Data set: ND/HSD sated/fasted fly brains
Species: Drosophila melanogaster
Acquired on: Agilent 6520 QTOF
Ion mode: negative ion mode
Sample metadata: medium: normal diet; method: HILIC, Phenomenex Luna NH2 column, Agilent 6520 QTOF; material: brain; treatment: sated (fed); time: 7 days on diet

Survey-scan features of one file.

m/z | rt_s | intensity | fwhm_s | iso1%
821.011 | 771 | 1.1e3 | 16 | -
706.845 | 771 | 1.1e3 | 9 | -
410.943 | 772 | 2.6e3 | 36 | -
346.061 | 772 | 2.3e3 | 44 | -
402.940 | 772 | 1.3e3 | 4 | -
378.976 | 772 | 1.3e3 | 4 | -
330.944 | 772 | 1.1e3 | 13 | -
692.002 | 772 | 9.5e2 | 27 | -
412.938 | 772 | 9.5e2 | 12 | -
792.878 | 772 | 9.3e2 | 10 | -
286.945 | 772 | 8.6e2 | 9 | -
726.876 | 772 | 8.5e2 | 5 | -
764.840 | 772 | 8.2e2 | 8 | -
633.058 | 773 | 3.1e3 | 42 | 23
574.939 | 773 | 2.8e3 | 12 | -
658.020 | 773 | 9.5e2 | 24 | -
412.945 | 773 | 9.4e2 | 11 | -
600.874 | 773 | 9.2e2 | 7 | -
552.971 | 774 | 2.3e3 | 13 | -
246.941 | 774 | 1.8e3 | 38 | -
346.972 | 774 | 1.5e3 | 39 | -
494.939 | 774 | 1.3e3 | 28 | -
413.036 | 774 | 1.2e3 | 7 | -
59.117 | 774 | 1.2e3 | 47 | -
516.900 | 774 | 1.1e3 | 15 | -
525.022 | 774 | 9.4e2 | 7 | -
770.866 | 774 | 9.4e2 | 14 | -
844.972 | 774 | 9.1e2 | 12 | -
898.830 | 774 | 8.4e2 | 6 | -
492.943 | 775 | 2.6e3 | 31 | -
494.029 | 775 | 2.3e3 | 31 | 32
738.921 | 775 | 2.2e3 | 5 | -
739.012 | 775 | 2.2e3 | 5 | -
591.045 | 775 | 2.1e3 | 17 | -
423.030 | 775 | 2.1e3 | 27 | -
99.044 | 775 | 1.9e3 | 40 | -
715.053 | 775 | 1.9e3 | 34 | -
626.888 | 775 | 1.3e3 | 12 | -
744.834 | 775 | 9.4e2 | 6 | -
688.867 | 776 | 9.1e2 | 9 | -
680.958 | 777 | 2.8e3 | 11 | -
505.028 | 777 | 1.7e3 | 18 | -
694.877 | 777 | 9.2e2 | 12 | -
874.855 | 777 | 8.2e2 | 12 | -
656.931 | 778 | 2.6e3 | 16 | -
360.956 | 778 | 9.1e2 | 10 | -
874.836 | 779 | 9.0e2 | 14 | -
734.872 | 780 | 1.3e3 | 12 | -
1030.015 | 780 | 1.0e3 | 48 | -
816.864 | 780 | 9.2e2 | 9 | -
175.085 | 781 | 3.6e3 | 46 | -
331.034 | 781 | 1.2e3 | 29 | -
143.148 | 781 | 1.1e3 | 50 | -
528.930 | 781 | 8.5e2 | 10 | -
466.910 | 781 | 8.4e2 | 8 | -
517.992 | 781 | 8.3e2 | 10 | -
341.031 | 782 | 3.0e3 | 35 | -
680.975 | 782 | 2.7e3 | 25 | -
556.974 | 782 | 2.2e3 | 19 | -
259.030 | 782 | 1.9e3 | 34 | -
183.048 | 782 | 1.8e3 | 41 | -
428.060 | 782 | 1.5e3 | 32 | -
622.922 | 782 | 1.4e3 | 9 | -
171.180 | 782 | 9.2e2 | 18 | -
127.041 | 783 | 2.5e3 | 40 | -
738.919 | 783 | 1.6e3 | 15 | -
628.903 | 783 | 1.5e3 | 15 | -
716.942 | 783 | 1.5e3 | 10 | -
630.955 | 783 | 1.2e3 | 13 | -
609.012 | 783 | 1.1e3 | 7 | -
307.066 | 783 | 8.5e2 | 11 | -
704.912 | 784 | 1.4e3 | 5 | -
678.881 | 784 | 9.4e2 | 17 | -
612.859 | 784 | 8.1e2 | 12 | -
412.030 | 785 | 2.7e3 | 34 | 37
310.978 | 785 | 2.0e3 | 12 | -
474.977 | 786 | 2.7e3 | 23 | -
207.112 | 786 | 2.1e3 | 47 | -
232.968 | 786 | 2.0e3 | 7 | -
248.940 | 786 | 9.9e2 | 14 | -
262.980 | 787 | 2.0e3 | 8 | -
564.898 | 787 | 1.1e3 | 10 | -
534.011 | 787 | 1.1e3 | 10 | -
983.995 | 788 | 8.2e2 | 22 | -
352.904 | 789 | 2.0e3 | 23 | -
638.971 | 789 | 1.8e3 | 10 | -
540.940 | 789 | 1.7e3 | 7 | -
652.878 | 789 | 1.4e3 | 13 | -
165.019 | 789 | 1.4e3 | 15 | -
235.227 | 789 | 8.2e2 | 7 | -
358.986 | 790 | 2.3e3 | 13 | -
443.029 | 790 | 1.3e3 | 27 | -
592.874 | 790 | 1.2e3 | 11 | -
516.893 | 790 | 1.1e3 | 7 | -
434.902 | 790 | 1.1e3 | 25 | -
388.027 | 791 | 2.3e3 | 13 | -
402.986 | 791 | 2.2e3 | 19 | -
540.909 | 791 | 1.4e3 | 14 | -
235.180 | 791 | 8.1e2 | 14 | -
328.944 | 792 | 2.0e3 | 18 | -
